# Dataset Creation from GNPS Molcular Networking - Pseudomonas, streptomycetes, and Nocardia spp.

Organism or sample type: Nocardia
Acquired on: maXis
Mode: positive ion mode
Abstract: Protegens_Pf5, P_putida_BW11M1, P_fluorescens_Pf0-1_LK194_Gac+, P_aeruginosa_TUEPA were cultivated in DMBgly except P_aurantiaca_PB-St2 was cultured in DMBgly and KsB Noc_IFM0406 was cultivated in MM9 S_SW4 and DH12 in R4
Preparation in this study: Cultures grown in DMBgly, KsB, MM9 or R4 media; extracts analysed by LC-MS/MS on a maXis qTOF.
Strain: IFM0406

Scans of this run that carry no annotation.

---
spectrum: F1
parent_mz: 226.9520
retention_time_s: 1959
ions:
  131.0009: 10
  149.0118: 29
  150.0134: 7
  151.0096: 7
  158.9649: 9
  159.0073: 9
  167.0227: 40
  168.0234: 12
  169.0203: 10
  174.9917: 10
  179.0223: 9
  181.0026: 12
  183.0052: 14
  185.0336: 35
  186.0347: 12
  187.0303: 10
  193.0022: 19
  194.0033: 12
  195.0001: 8
  196.9972: 18
  197.0328: 8
  198.9946: 8
  202.9965: 8
  211.0128: 100
  212.0139: 45
  213.0109: 30
  215.0445: 14
  216.0452: 7

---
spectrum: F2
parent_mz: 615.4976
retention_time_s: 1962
ions:
  158.9647: 1
  220.9351: 1
  226.9528: 1
  288.9234: 1
  333.2411: 1
  350.8940: 1
  613.4827: 1
  615.4980: 100

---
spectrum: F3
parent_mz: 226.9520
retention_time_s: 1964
ions:
  131.0011: 10
  149.0117: 31
  150.0130: 11
  151.0091: 9
  158.9647: 10
  159.0079: 11
  162.9907: 8
  167.0228: 52
  168.0235: 18
  169.0197: 12
  174.9917: 11
  181.0019: 16
  183.0062: 19
  185.0332: 35
  186.0346: 16
  187.0311: 11
  193.0019: 25
  194.0034: 10
  194.9999: 11
  196.9970: 17
  197.0336: 9
  198.9953: 8
  202.9969: 13
  211.0126: 100
  212.0143: 42
  213.0111: 29
  215.0069: 8
  215.0432: 13

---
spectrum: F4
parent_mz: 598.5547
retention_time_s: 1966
ions:
  158.9648: 5
  184.0740: 1
  220.9350: 3
  226.9524: 10
  256.9626: 1
  262.9238: 3
  288.9232: 9
  300.9154: 1
  303.2313: 1
  315.2306: 5
  316.2347: 2
  324.8938: 2
  330.9116: 1
  337.2049: 1
  350.8935: 1
  356.9105: 1
  362.9281: 1
  392.8819: 1
  418.8808: 1
  424.8978: 1
  527.4407: 1
  529.4613: 1
  530.4625: 1
  532.5479: 1
  533.5502: 1
  598.5552: 100

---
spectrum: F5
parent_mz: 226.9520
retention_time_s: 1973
ions:
  131.0009: 8
  149.0115: 28
  150.0129: 11
  151.0095: 8
  158.9646: 9
  159.0084: 12
  162.9922: 7
  167.0227: 37
  168.0235: 12
  169.0214: 10
  174.9913: 15
  181.0018: 14
  183.0061: 16
  185.0332: 32
  186.0338: 14
  187.0317: 12
  193.0025: 24
  194.0029: 9
  195.0003: 10
  196.9978: 17
  197.0336: 7
  198.9943: 7
  202.9966: 11
  211.0127: 100
  212.0137: 36
  213.0107: 35
  215.0081: 8
  215.0442: 16

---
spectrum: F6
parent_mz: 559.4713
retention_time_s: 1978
ions:
  158.9648: 5
  220.9354: 37
  221.9391: 1
  226.9525: 6
  248.1657: 1
  279.2307: 5
  280.2348: 1
  288.9231: 45
  289.9260: 2
  303.2306: 100
  304.2340: 21
  305.2372: 2
  321.2281: 3
  339.2392: 2
  350.8938: 3
  418.8813: 2
  513.3997: 2
  531.4115: 1
  557.4536: 2
  559.4719: 8

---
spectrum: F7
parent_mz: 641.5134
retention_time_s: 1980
ions:
  226.9525: 1
  641.5135: 100

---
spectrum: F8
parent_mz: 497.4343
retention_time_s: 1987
ions:
  158.9648: 100
  159.9685: 2
  183.0070: 2
  184.0742: 4
  220.9354: 18
  222.9393: 1
  224.9287: 3
  226.9525: 67
  227.9551: 3
  288.9230: 23
  289.9252: 2
  290.9260: 1
  292.9152: 1
  294.8792: 1
  300.9161: 2
  497.4318: 3

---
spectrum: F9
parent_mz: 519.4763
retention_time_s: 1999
ions:
  120.9883: 4
  146.9816: 3
  158.9647: 14
  183.0058: 3
  184.0740: 5
  192.9402: 3
  200.9534: 3
  220.9358: 15
  226.9526: 11
  250.9440: 2
  260.9284: 2
  262.9247: 4
  272.9454: 3
  288.9225: 16
  290.9385: 3
  300.9173: 4
  318.9337: 3
  350.8934: 10
  352.9081: 2
  429.3861: 5
  459.2496: 3
  485.4484: 39
  486.4516: 19
  487.4546: 5
  501.4668: 3
  517.3724: 17
  517.4695: 18
  519.4771: 100

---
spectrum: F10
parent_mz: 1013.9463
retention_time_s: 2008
ions:
  158.9647: 1
  226.9522: 3
  288.9231: 1
  459.4579: 2
  503.4453: 5
  504.4486: 2
  505.4609: 60
  506.4645: 21
  507.4677: 4
  531.4767: 100
  532.4800: 38
  533.4838: 8
  534.4872: 1

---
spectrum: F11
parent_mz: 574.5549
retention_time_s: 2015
ions:
  123.1172: 1
  315.2307: 1
  322.3481: 1
  338.3434: 1
  352.3586: 1
  469.4772: 1
  487.4898: 1
  560.5786: 100
  561.5817: 18
  574.5553: 65

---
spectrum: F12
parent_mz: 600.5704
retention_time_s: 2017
ions:
  600.5712: 100
  600.8511: 1

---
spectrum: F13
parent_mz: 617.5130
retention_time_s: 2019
ions:
  288.9231: 1
  617.5137: 100

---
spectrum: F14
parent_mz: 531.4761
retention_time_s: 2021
ions:
  120.9872: 1
  158.9650: 5
  184.0755: 1
  194.9366: 1
  220.9355: 5
  226.9523: 8
  246.2238: 1
  262.9240: 6
  282.9076: 1
  288.9230: 7
  300.9188: 1
  324.8932: 2
  350.8941: 1
  463.3542: 1
  489.3989: 2
  507.4120: 1
  529.4608: 22
  531.4765: 100

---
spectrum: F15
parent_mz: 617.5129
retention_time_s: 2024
ions:
  288.9229: 1
  617.5136: 100

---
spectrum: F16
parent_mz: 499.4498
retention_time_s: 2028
ions:
  146.9820: 2
  158.9648: 100
  159.9684: 3
  183.0072: 3
  184.0739: 7
  220.9348: 6
  224.9289: 2
  226.9524: 70
  227.9561: 2
  288.9231: 3
  294.8792: 2
  296.9885: 2
  300.9171: 1
  320.9305: 1
  497.4177: 2
  499.4474: 1

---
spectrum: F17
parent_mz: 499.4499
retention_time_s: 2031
ions:
  158.9648: 100
  159.9694: 2
  160.9688: 1
  183.0070: 4
  184.0742: 9
  220.9354: 5
  224.9281: 2
  226.9521: 72
  227.9559: 2
  270.9544: 1
  282.9069: 1
  288.9223: 2
  292.9164: 1
  294.8820: 1
  296.9877: 3
  300.9188: 1
  497.4189: 2
  499.4522: 1

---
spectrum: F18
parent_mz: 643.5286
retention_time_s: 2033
ions:
  288.9221: 1
  643.5291: 100

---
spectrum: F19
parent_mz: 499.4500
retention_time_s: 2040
ions:
  158.9647: 100
  159.9684: 3
  183.0067: 2
  184.0739: 7
  220.9355: 6
  224.9290: 2
  226.9525: 71
  227.9556: 2
  270.9551: 1
  288.9229: 3
  292.9150: 1
  294.8803: 1
  296.9872: 1
  300.9171: 2
  324.9569: 1
  497.4186: 2

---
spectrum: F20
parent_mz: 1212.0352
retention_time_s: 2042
ions:
  226.9523: 2
  315.2308: 2
  617.5134: 100
  618.5170: 43
  619.5200: 10
  620.5234: 2
  643.5292: 1

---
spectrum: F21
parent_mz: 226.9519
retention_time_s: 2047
ions:
  131.0012: 11
  149.0119: 29
  150.0129: 8
  151.0099: 9
  159.0076: 9
  162.9922: 6
  167.0228: 44
  168.0239: 13
  169.0205: 11
  174.9911: 13
  179.0228: 6
  181.0021: 13
  183.0054: 9
  185.0334: 42
  186.0345: 9
  187.0313: 10
  193.0022: 25
  194.0022: 7
  195.0000: 10
  196.9967: 8
  197.0343: 8
  202.9979: 12
  211.0126: 100
  212.0139: 35
  213.0104: 32
  215.0079: 5
  215.0438: 16
  216.0448: 5

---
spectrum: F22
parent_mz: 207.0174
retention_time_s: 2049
ions:
  131.0014: 24
  132.0017: 4
  144.9810: 7
  149.0119: 68
  150.0130: 16
  151.0097: 13
  159.0076: 23
  160.0084: 7
  161.0078: 5
  162.9915: 26
  163.9927: 5
  167.0227: 100
  168.0237: 20
  169.0208: 18
  172.9864: 6
  174.9916: 12
  179.0231: 7
  181.0023: 40
  182.0025: 10
  182.9994: 8
  185.0334: 89
  186.0346: 24
  187.0314: 16
  193.0023: 29
  194.0036: 6
  194.9992: 6
  197.0335: 5
  202.9977: 11

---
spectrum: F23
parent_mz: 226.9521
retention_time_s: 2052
ions:
  131.0013: 9
  149.0118: 32
  150.0131: 8
  151.0100: 10
  158.9649: 6
  159.0078: 12
  162.9910: 8
  167.0228: 47
  168.0233: 16
  169.0200: 13
  174.9918: 12
  179.0227: 6
  181.0016: 12
  183.0054: 9
  185.0337: 41
  186.0341: 11
  187.0317: 12
  193.0021: 27
  194.0034: 13
  195.0002: 9
  196.9968: 9
  197.0338: 12
  202.9974: 10
  204.9952: 6
  211.0128: 100
  212.0140: 43
  213.0106: 37
  215.0440: 20

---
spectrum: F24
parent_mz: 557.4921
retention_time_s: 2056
ions:
  158.9648: 12
  216.9235: 2
  220.9354: 91
  221.9392: 2
  224.9276: 1
  226.9523: 10
  282.9058: 4
  288.9229: 100
  289.9265: 4
  300.9167: 8
  350.8934: 24
  351.8958: 2
  352.8971: 1
  354.8864: 2
  368.9036: 1
  418.8811: 6
  486.8700: 1
  555.4739: 1
  557.4924: 36

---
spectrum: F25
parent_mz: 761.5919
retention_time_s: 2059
ions:
  158.9650: 1
  211.0949: 12
  212.0985: 1
  220.9353: 1
  226.9525: 2
  227.1285: 1
  239.2379: 1
  288.9232: 7
  350.8942: 1
  356.9110: 1
  418.8810: 1
  424.8984: 1
  483.3696: 1
  486.8690: 1
  505.3517: 12
  506.3551: 4
  507.3600: 1
  551.5053: 3
  552.5080: 1
  573.4875: 3
  574.4905: 1
  731.5817: 1
  732.5858: 1
  758.6012: 1
  759.5800: 1
  759.5995: 1
  761.5927: 100

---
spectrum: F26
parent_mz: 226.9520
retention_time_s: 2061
ions:
  131.0014: 7
  149.0119: 28
  150.0132: 8
  151.0095: 7
  158.9650: 7
  159.0078: 11
  162.9910: 8
  167.0228: 42
  168.0234: 13
  169.0201: 14
  174.9916: 11
  179.0226: 7
  181.0016: 13
  183.0054: 9
  185.0331: 41
  186.0342: 14
  187.0315: 9
  193.0024: 22
  194.0041: 10
  195.0002: 9
  196.9972: 6
  197.0328: 12
  202.9975: 7
  211.0128: 100
  212.0138: 38
  213.0109: 33
  215.0444: 11
  216.0451: 6

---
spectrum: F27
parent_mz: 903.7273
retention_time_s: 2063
ions:
  158.9647: 3
  220.9353: 1
  226.9523: 9
  288.9232: 6
  294.9396: 1
  317.2099: 6
  318.2130: 1
  353.2311: 6
  354.2344: 1
  356.9106: 1
  362.9273: 3
  424.8988: 4
  430.9155: 3
  473.4348: 1
  486.8691: 1
  492.8859: 1
  507.3679: 2
  508.3702: 1
  551.5052: 1
  613.4826: 3
  614.4863: 1
  647.4880: 7
  648.4916: 3
  653.4771: 8
  654.4800: 2
  783.5740: 1
  901.7103: 2
  903.7285: 100

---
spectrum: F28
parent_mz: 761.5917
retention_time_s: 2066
ions:
  158.9648: 2
  211.0950: 12
  212.0982: 1
  220.9354: 2
  226.9524: 4
  227.1285: 3
  239.2379: 1
  288.9232: 16
  350.8940: 1
  356.9107: 2
  418.8815: 3
  424.8985: 3
  483.3696: 3
  486.8696: 1
  505.3520: 12
  506.3553: 4
  507.3607: 1
  509.3860: 2
  551.5056: 3
  552.5090: 1
  573.4875: 3
  574.4915: 1
  577.5206: 1
  731.5816: 1
  758.6008: 1
  759.5837: 1
  759.6096: 2
  761.5930: 100

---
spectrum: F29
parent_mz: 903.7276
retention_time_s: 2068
ions:
  158.9649: 3
  177.1398: 2
  220.9357: 1
  226.9523: 9
  288.9231: 6
  294.9398: 1
  317.2103: 6
  318.2137: 1
  353.2314: 6
  354.2348: 1
  356.9109: 1
  362.9276: 3
  418.8811: 1
  424.8983: 4
  430.9151: 3
  486.8696: 1
  492.8852: 1
  507.3677: 1
  508.3704: 1
  613.4820: 3
  614.4837: 1
  647.4882: 6
  648.4928: 2
  653.4781: 7
  654.4796: 1
  776.5226: 1
  901.7134: 2
  903.7287: 100

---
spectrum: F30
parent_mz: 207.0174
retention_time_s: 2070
ions:
  131.0013: 26
  132.0021: 5
  144.9809: 8
  149.0121: 74
  150.0131: 15
  151.0096: 13
  159.0078: 24
  160.0080: 5
  161.0056: 4
  162.9912: 23
  163.9927: 6
  167.0230: 100
  168.0234: 19
  169.0207: 17
  172.9869: 6
  174.9915: 14
  179.0228: 7
  181.0021: 39
  182.0026: 9
  182.9997: 7
  185.0334: 92
  186.0343: 18
  187.0309: 17
  193.0024: 29
  194.0033: 5
  194.9999: 5
  197.0336: 6
  202.9975: 12

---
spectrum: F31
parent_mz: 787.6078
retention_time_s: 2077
ions:
  158.9647: 8
  211.0949: 13
  220.9347: 5
  226.9524: 18
  227.1287: 3
  280.1563: 2
  288.9229: 18
  317.2464: 2
  350.8941: 2
  356.9103: 2
  362.9273: 3
  418.8803: 3
  424.8990: 3
  486.8701: 2
  505.3514: 7
  506.3548: 3
  509.3862: 3
  531.3663: 8
  532.3696: 3
  533.4921: 9
  534.4965: 3
  559.5074: 2
  577.5204: 4
  581.4894: 2
  599.5028: 4
  600.5045: 2
  785.5923: 9
  787.6083: 100

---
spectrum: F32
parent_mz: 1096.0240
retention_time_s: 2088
ions:
  559.5078: 100
  559.7801: 3
  560.0128: 2
  560.2635: 1
  560.5109: 58
  561.5143: 12
  562.5170: 1

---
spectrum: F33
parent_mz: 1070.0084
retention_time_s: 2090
ions:
  226.9522: 2
  487.4890: 2
  531.4766: 8
  532.4799: 4
  533.4922: 57
  534.4958: 22
  535.4989: 4
  559.5079: 100
  560.5115: 41
  561.5146: 9
  562.5176: 1

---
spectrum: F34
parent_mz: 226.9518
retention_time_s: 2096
ions:
  131.0011: 7
  149.0120: 27
  150.0133: 9
  151.0094: 7
  158.9646: 8
  159.0079: 12
  162.9917: 8
  167.0228: 39
  168.0235: 12
  169.0205: 9
  174.9912: 9
  179.0230: 7
  181.0019: 11
  183.0052: 9
  185.0335: 35
  186.0350: 11
  187.0310: 12
  193.0022: 23
  194.0030: 11
  195.0003: 5
  196.9972: 6
  197.0333: 11
  202.9983: 8
  211.0125: 100
  212.0136: 39
  213.0108: 29
  215.0443: 15
  216.0456: 7

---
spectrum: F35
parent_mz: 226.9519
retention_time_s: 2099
ions:
  131.0010: 7
  149.0118: 32
  150.0128: 8
  151.0098: 8
  158.9644: 7
  159.0075: 9
  162.9911: 8
  167.0229: 45
  168.0235: 14
  169.0207: 14
  174.9914: 11
  179.0226: 6
  181.0020: 13
  183.0040: 7
  185.0334: 37
  186.0339: 13
  187.0310: 14
  193.0018: 27
  194.0029: 8
  195.0004: 10
  196.9974: 7
  197.0332: 13
  202.9977: 10
  211.0126: 100
  212.0137: 42
  213.0109: 36
  215.0451: 19
  217.0426: 6

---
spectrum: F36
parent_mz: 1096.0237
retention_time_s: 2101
ions:
  158.9648: 3
  226.9524: 12
  288.9227: 3
  362.9275: 2
  424.8980: 2
  430.9151: 1
  531.4765: 3
  532.4805: 1
  557.4922: 31
  558.4954: 16
  559.5076: 100
  560.5113: 41
  561.5138: 10
  562.5157: 2
  585.5230: 2
  586.5274: 1
  619.5292: 3
  620.5328: 1
  645.5453: 1

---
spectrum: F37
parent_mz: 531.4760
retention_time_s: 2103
ions:
  120.9873: 3
  158.9645: 27
  183.0068: 1
  184.0738: 1
  194.9357: 5
  198.9580: 1
  220.9352: 20
  226.9527: 36
  227.9557: 1
  256.9616: 1
  262.9240: 16
  274.9176: 1
  282.9052: 1
  288.9228: 37
  289.9268: 2
  292.9167: 1
  293.1803: 1
  300.9168: 2
  311.1908: 4
  320.9308: 1
  324.8940: 4
  350.8926: 2
  356.9105: 1
  362.9278: 1
  366.9260: 1
  463.3524: 2
  529.5079: 1
  531.4767: 100

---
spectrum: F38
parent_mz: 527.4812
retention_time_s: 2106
ions:
  120.9880: 9
  158.9649: 38
  183.0052: 2
  194.9353: 2
  198.9583: 3
  220.9355: 68
  221.9384: 3
  226.9525: 33
  250.9397: 2
  256.9622: 3
  262.9236: 3
  274.9172: 4
  282.9047: 3
  288.9233: 100
  289.9267: 7
  290.9270: 2
  292.9173: 3
  300.9171: 6
  324.8943: 15
  342.9051: 6
  350.8938: 25
  356.9125: 3
  366.9245: 2
  392.8839: 2
  418.8798: 9
  463.3522: 2
  525.2893: 2
  527.4821: 5

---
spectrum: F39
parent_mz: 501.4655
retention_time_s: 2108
ions:
  109.1011: 1
  123.1171: 5
  135.1170: 2
  137.1335: 2
  147.1179: 1
  158.9648: 100
  159.9684: 5
  183.0071: 3
  220.9354: 13
  226.9524: 63
  227.9556: 4
  235.2433: 1
  247.2414: 2
  282.9055: 1
  288.9235: 6
  296.9861: 1
  300.9164: 4
  312.9647: 3
  320.9324: 2
  324.9586: 2
  336.9305: 2
  342.9697: 3
  350.8938: 2
  374.9350: 3
  442.9248: 1
  459.4966: 1
  469.4771: 5
  487.4897: 2

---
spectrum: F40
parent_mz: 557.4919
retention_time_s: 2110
ions:
  158.9646: 5
  216.9235: 1
  220.9353: 53
  221.9386: 2
  226.9523: 5
  282.9067: 2
  288.9229: 54
  289.9265: 2
  300.9167: 4
  350.8937: 13
  351.8976: 1
  352.8984: 1
  354.8861: 1
  418.8814: 3
  480.8517: 1
  557.4921: 100

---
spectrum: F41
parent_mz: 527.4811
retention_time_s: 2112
ions:
  120.9870: 11
  158.9650: 37
  183.0068: 3
  194.9356: 2
  198.9580: 4
  220.9354: 61
  221.9390: 3
  226.9527: 32
  256.9079: 2
  256.9641: 4
  262.9238: 4
  274.9183: 4
  282.9064: 3
  288.9229: 100
  289.9261: 3
  292.9160: 2
  300.9174: 6
  306.9154: 2
  324.8944: 19
  342.9050: 4
  350.8930: 22
  351.8982: 2
  356.9116: 3
  366.9254: 2
  418.8806: 9
  463.3513: 2
  525.2888: 3
  527.4840: 11

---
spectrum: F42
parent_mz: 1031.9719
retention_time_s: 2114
ions:
  226.9522: 4
  288.9231: 2
  424.8982: 1
  483.4918: 14
  484.4952: 5
  527.4816: 100
  528.4851: 40
  529.4900: 9
  530.4958: 2
  531.4764: 4
  532.4797: 1
  533.4917: 3
  557.4922: 3
  558.4953: 1
  559.5072: 1

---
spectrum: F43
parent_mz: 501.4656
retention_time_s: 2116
ions:
  121.1019: 2
  123.1172: 4
  133.1010: 2
  135.1176: 2
  137.1319: 2
  151.1489: 2
  158.9646: 100
  159.9687: 4
  175.1494: 1
  183.0073: 2
  220.9355: 13
  226.9523: 59
  227.9566: 4
  228.9575: 2
  270.9548: 2
  288.9222: 5
  294.8802: 2
  296.9884: 2
  300.9169: 2
  312.9651: 2
  320.9314: 2
  324.9582: 2
  342.9707: 3
  350.8929: 2
  374.9353: 4
  459.4923: 2
  469.4788: 6
  487.4861: 2

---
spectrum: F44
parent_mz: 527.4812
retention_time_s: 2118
ions:
  120.9873: 5
  158.9648: 39
  183.0075: 2
  194.9363: 2
  220.9354: 60
  221.9405: 2
  226.9526: 30
  227.9549: 2
  256.9644: 2
  262.9231: 2
  274.9168: 3
  282.9068: 2
  288.9234: 100
  289.9266: 5
  290.9258: 2
  292.9175: 2
  300.9163: 4
  324.8942: 15
  342.9048: 3
  350.8936: 20
  351.8938: 1
  354.8855: 2
  356.9110: 4
  366.9258: 2
  418.8819: 8
  525.2915: 2
  525.4500: 3
  527.4825: 3

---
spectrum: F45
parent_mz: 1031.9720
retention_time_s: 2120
ions:
  158.9647: 8
  220.9354: 1
  226.9524: 27
  288.9229: 11
  356.9104: 2
  362.9273: 4
  424.8985: 7
  430.9152: 3
  483.4916: 13
  484.4948: 5
  486.8697: 3
  492.8860: 3
  499.4504: 2
  527.4816: 100
  528.4852: 40
  529.4955: 27
  530.4993: 9
  531.4767: 9
  532.4798: 3
  533.4916: 10
  534.4954: 2
  554.8560: 3
  557.4911: 2
  559.5066: 7
  560.5114: 2
  560.8730: 3
  622.8443: 1
  628.8615: 1

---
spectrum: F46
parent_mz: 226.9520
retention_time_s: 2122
ions:
  131.0006: 8
  149.0119: 30
  150.0126: 9
  151.0103: 8
  158.9648: 6
  159.0074: 9
  162.9917: 8
  167.0227: 47
  168.0232: 14
  169.0198: 15
  174.9913: 12
  179.0226: 6
  181.0019: 13
  183.0054: 9
  185.0331: 42
  186.0336: 14
  187.0313: 11
  193.0020: 24
  194.0033: 11
  194.9998: 10
  196.9973: 8
  197.0332: 11
  202.9974: 9
  211.0128: 100
  212.0136: 43
  213.0104: 37
  215.0436: 15
  216.0445: 6

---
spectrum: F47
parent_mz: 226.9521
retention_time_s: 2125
ions:
  131.0013: 12
  149.0119: 28
  150.0132: 8
  151.0100: 6
  159.0074: 12
  162.9915: 6
  167.0227: 42
  168.0236: 12
  169.0203: 13
  174.9917: 9
  175.9921: 6
  179.0229: 7
  181.0024: 12
  183.0056: 7
  185.0333: 40
  186.0342: 13
  187.0311: 13
  193.0022: 29
  194.0026: 11
  194.9996: 9
  196.9977: 8
  197.0337: 9
  202.9974: 7
  211.0128: 100
  212.0138: 42
  213.0109: 38
  215.0441: 16
  216.0448: 6

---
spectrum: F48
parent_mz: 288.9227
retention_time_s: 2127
ions:
  146.9788: 6
  164.9896: 7
  176.9916: 5
  183.0000: 8
  194.9986: 9
  208.9794: 7
  212.9748: 7
  213.0112: 15
  220.9348: 100
  221.9408: 4
  222.9952: 5
  226.9904: 20
  231.0234: 8
  241.0061: 10
  262.9887: 5

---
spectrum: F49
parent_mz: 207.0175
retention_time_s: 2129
ions:
  131.0013: 24
  132.9988: 4
  144.9807: 7
  149.0119: 68
  150.0129: 12
  151.0095: 11
  159.0076: 28
  160.0083: 5
  161.0062: 5
  162.9915: 23
  163.9922: 4
  167.0227: 100
  168.0235: 18
  169.0206: 15
  171.0171: 4
  174.9916: 12
  179.0230: 5
  181.0020: 37
  182.0027: 9
  183.0001: 7
  185.0332: 89
  186.0340: 19
  187.0308: 16
  193.0020: 25
  194.0033: 6
  194.9995: 6
  197.0333: 5
  202.9978: 12

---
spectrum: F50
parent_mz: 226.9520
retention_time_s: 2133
ions:
  131.0012: 10
  149.0121: 30
  150.0124: 8
  151.0099: 8
  159.0077: 11
  162.9923: 7
  167.0226: 45
  168.0236: 12
  169.0207: 12
  174.9913: 12
  179.0227: 6
  181.0021: 12
  183.0043: 8
  185.0335: 43
  186.0340: 12
  187.0308: 14
  193.0022: 27
  194.0035: 10
  194.9999: 8
  196.9976: 9
  197.0340: 9
  202.9978: 13
  211.0129: 100
  212.0141: 39
  213.0107: 40
  215.0445: 15
  216.0452: 5
  217.0421: 5

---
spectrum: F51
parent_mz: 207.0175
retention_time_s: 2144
ions:
  131.0015: 26
  132.0023: 4
  144.9808: 6
  149.0119: 76
  150.0127: 11
  151.0092: 12
  159.0077: 26
  160.0081: 5
  161.0080: 4
  162.9912: 24
  163.9926: 4
  167.0227: 100
  168.0237: 18
  169.0206: 15
  172.9868: 4
  174.9909: 12
  179.0230: 6
  181.0020: 41
  182.0028: 8
  182.9999: 8
  185.0333: 88
  186.0343: 22
  187.0310: 16
  193.0021: 31
  194.0032: 6
  194.9993: 5
  197.0334: 4
  202.9975: 11
